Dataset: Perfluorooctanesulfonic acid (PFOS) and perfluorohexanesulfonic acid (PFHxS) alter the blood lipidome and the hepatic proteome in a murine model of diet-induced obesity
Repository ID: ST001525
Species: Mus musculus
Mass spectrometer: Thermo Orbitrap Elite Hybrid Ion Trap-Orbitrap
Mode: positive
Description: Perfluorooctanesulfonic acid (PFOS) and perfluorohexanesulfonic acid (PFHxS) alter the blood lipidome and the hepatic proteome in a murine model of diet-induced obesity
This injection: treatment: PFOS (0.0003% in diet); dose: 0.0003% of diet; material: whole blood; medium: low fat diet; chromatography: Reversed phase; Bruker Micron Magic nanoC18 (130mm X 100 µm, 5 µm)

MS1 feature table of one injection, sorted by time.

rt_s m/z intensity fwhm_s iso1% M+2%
1677 571.893 1.3e3 19 - -
1678 591.339 2.0e3 13 - -
1678 595.363 1.7e3 28 81 -
1680 513.611 1.7e3 37 66 -
1680 735.759 1.4e3 30 - -
1680 604.341 1.2e3 10 - -
1680 524.962 1.2e3 12 - -
1680 508.271 1.1e3 20 - -
1681 488.946 1.6e3 48 - -
1681 487.628 1.6e3 36 - -
1681 520.939 1.4e3 17 74 -
1683 571.225 3.4e3 23 65 -
1683 526.614 2.2e3 37 76 -
1683 604.363 2.0e3 21 90 -
1683 595.988 1.7e3 47 - -
1683 495.938 1.6e3 23 78 -
1683 535.574 1.2e3 10 - -
1683 563.939 1.1e3 15 - -
1683 537.913 1.0e3 25 - -
1684 598.687 2.1e3 17 128 -
1684 357.073 1.3e3 25 - -
1684 553.267 1.2e3 17 - -
1684 498.310 1.2e3 29 - -
1684 632.697 1.2e3 10 - -
1684 500.631 1.1e3 9 - -
1684 581.021 1.1e3 10 - -
1684 787.429 1.0e3 9 - -
1687 503.934 2.3e3 30 - -
1687 534.923 1.4e3 15 - -
1687 566.269 1.0e3 19 - -
1689 614.667 1.0e3 14 - -
1690 612.024 1.2e3 12 - -
1692 584.283 3.3e3 18 30 -
1692 580.945 1.3e3 17 - -
1692 582.931 1.3e3 17 - -
1692 701.414 1.2e3 9 - -
1692 683.384 1.1e3 12 - -
1693 588.359 1.6e3 9 - -
1693 705.367 1.1e3 9 - -
1693 720.413 1.1e3 9 - -
1695 509.296 2.1e3 22 - -
1695 575.269 1.3e3 29 62 -
1695 549.915 1.3e3 19 - -
1695 593.314 1.2e3 11 - -
1695 589.945 1.1e3 11 - -
1697 585.900 2.8e3 19 - -
1697 549.264 1.9e3 16 64 -
1697 596.323 1.5e3 42 - -
1697 586.569 1.4e3 28 - -
1697 535.614 1.3e3 16 - -
1697 591.317 1.2e3 25 - -
1697 781.824 1.1e3 34 - -
1698 561.252 2.4e3 11 - -
1698 613.362 2.2e3 22 72 -
1698 610.664 1.6e3 40 - -
1698 542.941 1.5e3 39 88 -
1698 510.948 1.3e3 32 - -
1698 522.946 1.2e3 40 - -
1698 763.440 1.2e3 19 - -
1698 515.306 1.1e3 19 - -
1698 765.918 1.1e3 15 - -
1698 664.899 1.1e3 15 - -
1699 517.941 5.8e3 23 74 -
1699 551.920 2.9e3 47 89 -
1699 516.624 2.2e3 31 - -
1699 387.199 1.8e3 14 - -
1699 387.235 1.6e3 29 - -
1699 528.287 1.4e3 19 71 -
1699 496.628 1.4e3 45 - -
1699 598.358 1.1e3 80 - -
1699 678.367 1.1e3 36 - -
1701 507.644 1.9e3 39 - -
1701 509.630 1.6e3 19 - -
1701 578.614 1.2e3 41 - -
1701 554.939 1.2e3 19 - -
1701 539.638 1.1e3 20 - -
1702 586.235 2.3e3 26 - -
1702 541.290 2.0e3 51 67 -
1702 570.304 1.9e3 14 58 -
1702 595.366 1.8e3 22 - -
1702 522.611 1.8e3 36 - -
1702 533.962 1.4e3 19 96 -
1702 567.942 1.1e3 17 97 -
1702 524.306 1.1e3 8 - -
1705 512.986 1.2e3 28 - -
1705 365.105 1.1e3 156 - -
1706 590.411 2.1e3 18 - -
1706 563.939 1.6e3 24 - -
1706 754.425 1.3e3 32 - -
1706 522.320 1.2e3 41 - -
1706 557.637 1.1e3 14 - -
1707 510.613 1.7e3 39 - -
1709 628.294 1.4e3 11 - -
1709 582.597 1.2e3 26 - -
1709 582.618 1.2e3 19 - -
1709 625.340 1.2e3 18 83 -
1709 527.995 1.0e3 18 - -
1710 623.339 2.3e3 19 - -
1710 529.647 1.6e3 27 77 -
1710 433.277 1.4e3 44 - -
